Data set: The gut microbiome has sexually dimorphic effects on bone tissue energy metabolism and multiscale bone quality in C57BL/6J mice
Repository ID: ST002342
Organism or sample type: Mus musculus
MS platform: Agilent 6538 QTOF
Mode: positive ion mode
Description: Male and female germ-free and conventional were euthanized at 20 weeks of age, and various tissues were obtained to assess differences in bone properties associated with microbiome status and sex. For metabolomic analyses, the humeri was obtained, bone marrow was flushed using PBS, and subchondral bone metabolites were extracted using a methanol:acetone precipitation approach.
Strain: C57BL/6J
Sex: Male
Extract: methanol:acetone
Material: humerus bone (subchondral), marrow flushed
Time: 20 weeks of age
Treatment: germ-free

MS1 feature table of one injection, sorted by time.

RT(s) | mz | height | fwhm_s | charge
671 | 114.914 | 3.2e3 | 33 | -
671 | 215.124 | 1.2e3 | 8 | -
671 | 128.960 | 1.1e3 | 12 | -
671 | 124.183 | 8.4e2 | 12 | -
672 | 245.095 | 2.0e3 | 49 | -
672 | 139.104 | 1.9e3 | 40 | -
672 | 110.974 | 1.4e3 | 15 | -
672 | 141.933 | 1.4e3 | 31 | -
672 | 102.940 | 1.3e3 | 19 | -
672 | 157.886 | 1.2e3 | 10 | -
672 | 200.857 | 1.1e3 | 16 | -
672 | 220.927 | 9.8e2 | 10 | -
673 | 126.965 | 3.2e3 | 12 | -
673 | 124.229 | 9.3e2 | 11 | -
675 | 102.053 | 2.0e3 | 12 | -
675 | 114.088 | 1.4e3 | 16 | -
675 | 124.160 | 1.2e3 | 18 | -
676 | 124.986 | 1.0e3 | 11 | -
678 | 108.957 | 4.2e3 | 25 | -
678 | 226.158 | 1.2e3 | 22 | -
678 | 132.899 | 9.8e2 | 14 | -
679 | 193.928 | 1.6e3 | 14 | -
679 | 610.833 | 1.4e3 | 7 | -
679 | 105.940 | 1.3e3 | 8 | -
680 | 301.140 | 1.3e3 | 8 | -
680 | 179.904 | 1.2e3 | 26 | -
682 | 150.123 | 2.3e3 | 34 | -
682 | 197.910 | 7.9e2 | 20 | -
683 | 123.139 | 1.9e3 | 25 | -
683 | 204.884 | 1.6e3 | 22 | -
684 | 285.271 | 1.7e3 | 26 | -
684 | 126.089 | 1.1e3 | 14 | -
684 | 194.879 | 1.0e3 | 12 | -
686 | 213.886 | 2.2e3 | 53 | -
686 | 285.276 | 1.7e3 | 20 | -
686 | 132.063 | 1.4e3 | 8 | -
687 | 243.936 | 1.6e3 | 22 | -
688 | 110.941 | 3.0e3 | 54 | -
688 | 174.143 | 2.4e3 | 52 | -
688 | 220.880 | 1.8e3 | 29 | -
